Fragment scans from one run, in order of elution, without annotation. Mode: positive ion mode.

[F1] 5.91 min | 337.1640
337.163 100
319.154 62
305.137 36
305.101 32
291.159 37
287.128 33
277.143 49
277.106 44
273.148 37
259.132 54
259.096 43
245.117 35
245.080 30
241.122 28
231.138 48
231.101 51
217.122 41
217.086 42
213.091 28
203.106 32
189.091 32
73.065 28

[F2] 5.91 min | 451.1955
451.194 100
433.185 42
419.131 39
415.174 29
401.159 43
391.138 30
387.179 27
373.164 45
373.127 30
359.147 28
355.153 41
341.138 35
313.142 34
299.128 35
295.132 28
285.112 31
281.116 27
239.106 29
227.107 29
201.091 27
173.096 34
69.009 27

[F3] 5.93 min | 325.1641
325.163 98
307.153 71
293.138 68
293.101 44
279.159 39
275.127 62
265.143 39
265.106 66
247.133 74
247.096 72
233.117 100
233.081 60
229.122 42
219.101 64
215.106 46
205.122 38
205.086 66
201.091 55
191.106 43
187.111 44
187.075 42
177.091 56

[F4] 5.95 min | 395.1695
395.167 100
377.158 66
363.143 71
349.162 48
345.132 59
335.148 42
331.153 46
321.132 38
317.138 87
303.122 42
299.127 56
289.143 41
285.112 55
275.127 35
271.133 60
257.117 54
243.137 36
243.101 44
229.122 49
229.086 41
215.107 40
173.096 36

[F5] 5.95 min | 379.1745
379.172 100
361.163 75
347.147 37
343.153 32
333.169 41
333.132 29
329.138 37
319.152 47
315.159 45
301.143 66
301.107 37
287.127 34
283.132 35
273.148 41
273.112 36
259.133 49
255.137 34
245.117 34
241.122 38
227.106 32
213.127 30
199.112 31

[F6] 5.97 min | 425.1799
425.176 83
407.169 58
393.152 65
375.143 77
361.163 54
357.133 55
347.147 100
333.132 88
329.138 78
315.122 91
301.143 53
287.128 76
273.111 72
269.117 69
259.133 58
255.101 82
245.117 71
241.122 64
231.101 57
229.122 52
227.106 60
199.111 54

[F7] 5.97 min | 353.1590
353.158 100
335.148 64
321.132 51
307.153 51
303.122 60
293.138 59
289.142 34
275.128 78
261.112 59
257.117 42
247.133 51
247.096 37
243.101 48
233.117 54
229.122 53
219.101 40
215.106 56
201.091 37
191.106 34
187.112 45
187.075 38
173.096 43

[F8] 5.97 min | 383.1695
383.167 62
365.157 62
351.142 63
347.148 39
333.133 68
323.148 57
319.153 45
305.138 100
291.122 55
287.127 67
277.143 40
273.112 65
263.128 47
259.133 50
245.117 84
231.101 55
227.106 46
217.122 49
217.086 45
203.106 58
189.091 46
173.096 39

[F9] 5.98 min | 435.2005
435.199 100
417.189 52
417.152 48
403.136 40
389.159 42
385.165 35
375.142 45
371.184 34
371.147 36
357.168 41
357.132 32
343.153 31
339.159 34
339.122 32
329.139 37
325.144 30
311.127 37
297.148 43
297.112 51
283.133 35
241.122 36
213.091 31

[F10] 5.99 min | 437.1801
437.178 100
419.203 28
419.169 53
405.153 53
387.143 49
377.157 40
373.127 34
363.143 28
359.148 61
345.133 39
341.173 31
341.138 47
331.153 33
327.122 35
317.138 30
313.143 48
299.127 59
285.112 34
271.132 41
257.117 39
239.106 32
215.106 32

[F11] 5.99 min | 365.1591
365.157 100
347.183 27
347.148 42
333.132 32
319.154 32
315.122 25
305.138 41
301.143 25
287.127 46
273.148 19
273.112 31
269.117 21
259.133 36
255.101 19
245.117 33
241.122 31
231.101 21
227.106 30
217.122 23
213.091 20
203.107 26
199.112 22

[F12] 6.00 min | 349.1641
349.162 100
331.153 45
317.137 32
303.159 39
303.122 20
289.143 39
289.107 29
285.148 29
275.127 19
271.133 42
271.096 21
257.153 22
257.116 24
243.138 39
243.101 32
229.122 33
229.086 25
215.107 29
201.091 20
173.096 21
157.101 24
81.070 22

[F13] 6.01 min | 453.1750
453.171 100
435.166 61
421.146 73
403.175 52
403.137 86
375.142 95
361.163 53
361.127 63
357.133 78
343.153 64
343.116 62
315.123 64
301.106 65
297.112 73
283.133 83
269.117 67
255.101 55
243.101 52
227.106 64
135.080 60
95.050 56
93.070 54

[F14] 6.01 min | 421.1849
421.184 100
403.174 50
389.160 44
389.121 28
385.163 30
375.179 31
371.148 41
361.163 28
357.168 36
343.153 52
343.117 28
329.137 29
325.143 34
315.159 31
315.122 30
297.148 29
283.133 37
269.117 35
265.122 29
255.137 30
227.106 33
67.970 48

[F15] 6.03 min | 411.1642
411.159 74
393.190 50
379.137 48
365.157 55
361.164 47
361.128 75
351.141 65
333.133 100
319.116 67
315.158 67
315.122 66
301.143 53
301.108 58
291.122 64
287.127 47
273.112 76
269.117 44
259.096 51
255.137 45
245.117 58
231.101 59
227.106 55

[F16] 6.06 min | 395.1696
395.167 100
377.158 73
363.142 64
349.163 41
345.133 59
335.147 62
331.153 56
321.133 35
317.138 84
313.143 36
303.159 35
303.123 58
299.127 54
289.143 43
285.112 58
275.127 44
271.133 47
257.117 61
243.138 41
243.102 43
229.122 56
215.106 47

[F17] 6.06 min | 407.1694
407.168 100
389.158 49
375.142 42
361.164 29
357.168 20
357.133 31
347.148 42
343.153 31
329.174 22
329.138 46
315.158 22
315.123 32
311.127 26
301.143 36
297.112 21
287.127 28
283.133 29
269.117 29
255.138 26
255.101 27
241.122 27
227.106 20

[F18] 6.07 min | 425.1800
425.177 55
407.168 35
393.153 61
375.143 67
365.159 48
351.142 36
347.148 70
333.133 41
329.138 48
315.122 60
301.143 56
301.106 38
287.128 60
273.112 52
269.117 42
259.132 43
255.101 51
245.117 36
241.122 40
227.106 55
117.091 36
59.050 100

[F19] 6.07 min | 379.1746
379.172 100
361.164 67
347.147 39
347.111 30
343.154 29
333.169 38
329.138 38
319.153 48
319.117 29
315.159 32
301.143 60
301.107 28
287.127 38
283.132 32
273.148 38
273.112 31
269.117 26
259.133 38
255.138 37
241.122 30
227.106 35
213.127 28

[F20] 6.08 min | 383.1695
383.165 81
365.157 64
351.143 84
333.133 86
323.148 51
319.153 46
315.122 45
305.138 100
291.122 69
287.127 74
277.107 47
273.112 87
263.128 59
259.096 46
245.117 100
231.102 71
227.106 74
217.122 59
217.086 47
199.111 56
189.091 51
175.075 48

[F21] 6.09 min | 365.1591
365.157 100
347.184 20
347.148 30
333.132 32
319.154 27
315.122 23
305.138 34
301.143 21
287.127 44
273.148 17
273.112 26
269.117 18
259.132 31
245.117 31
241.122 26
231.101 21
227.106 29
217.122 20
213.091 17
203.106 18
199.112 19
68.071 22

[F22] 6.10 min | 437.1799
437.178 100
419.205 30
419.169 49
405.152 45
401.160 30
387.143 55
377.158 35
373.165 30
363.143 30
359.148 48
345.133 38
341.138 44
331.153 37
327.122 50
317.138 31
313.144 39
299.128 40
285.112 40
271.133 41
253.122 38
243.102 29
229.122 32

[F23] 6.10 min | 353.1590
353.158 100
335.148 67
321.132 59
307.154 45
303.123 67
293.138 73
275.127 85
261.112 60
257.117 48
247.133 54
247.096 38
243.101 49
233.117 57
229.122 58
219.102 40
215.106 63
205.086 33
201.091 44
191.106 35
187.112 50
173.096 36
109.065 36

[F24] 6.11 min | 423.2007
423.200 66
405.189 68
391.137 75
377.159 51
373.163 64
373.127 68
363.142 87
345.169 74
345.133 100
331.153 52
331.116 63
327.123 54
317.138 83
313.107 52
303.122 65
299.164 54
299.127 69
285.112 67
271.133 73
257.117 58
243.101 53
239.106 53

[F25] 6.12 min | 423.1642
423.162 100
405.190 30
405.153 32
391.136 36
373.163 32
373.127 32
363.143 39
345.168 34
345.133 53
331.117 33
327.159 30
327.122 31
317.138 35
313.143 28
313.107 37
303.122 33
299.128 35
285.148 26
285.112 37
271.132 31
257.117 40
215.107 26

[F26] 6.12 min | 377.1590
377.158 100
359.184 31
359.148 40
345.132 38
331.153 33
327.122 26
317.174 20
317.137 40
313.143 27
299.164 24
299.128 39
285.148 21
285.112 24
271.133 40
257.117 32
243.138 23
243.101 22
239.106 22
229.122 27
225.127 23
211.112 22
167.106 19

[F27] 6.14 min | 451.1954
451.194 100
433.185 45
419.170 37
419.132 36
401.157 42
401.122 34
391.174 38
373.164 62
373.128 35
359.147 33
355.155 34
345.169 34
345.132 37
341.137 45
327.159 36
313.143 45
313.107 33
299.128 40
295.132 32
285.112 41
267.138 32
253.122 33

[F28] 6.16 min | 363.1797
363.178 100
345.169 54
345.132 25
331.152 27
327.158 25
317.174 32
317.138 32
303.158 41
303.122 35
299.164 31
285.148 43
285.112 36
271.132 31
257.153 31
257.117 41
243.138 30
243.101 29
229.122 28
225.127 22
215.107 24
197.096 24
157.101 23

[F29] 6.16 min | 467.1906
467.189 100
449.178 37
435.163 41
417.154 33
389.158 57
375.142 36
371.147 48
357.133 49
343.153 40
339.123 36
329.138 45
315.123 46
301.107 31
297.112 34
283.133 37
269.117 28
255.101 34
245.117 34
177.091 28
173.096 30
109.065 28
83.050 28

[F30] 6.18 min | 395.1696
395.167 100
377.158 52
363.143 55
349.164 36
345.133 67
335.147 39
317.138 78
303.122 52
299.128 46
289.143 50
289.107 34
285.112 41
275.127 33
271.133 54
257.117 61
243.137 40
243.101 42
239.106 36
229.122 48
215.106 46
201.091 34
68.058 48

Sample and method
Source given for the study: environmental samples
MS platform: QExactive+
Study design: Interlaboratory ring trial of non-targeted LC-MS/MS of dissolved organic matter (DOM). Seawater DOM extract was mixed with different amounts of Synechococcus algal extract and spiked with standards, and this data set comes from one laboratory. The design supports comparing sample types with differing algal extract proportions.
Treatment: DOM plus medium algal extract (15 ug)
Material: seawater DOM extract (SPE PPL) mixed with algal extract
Dataset: DOM LCMS Interlab Ring Trial - Lab 9
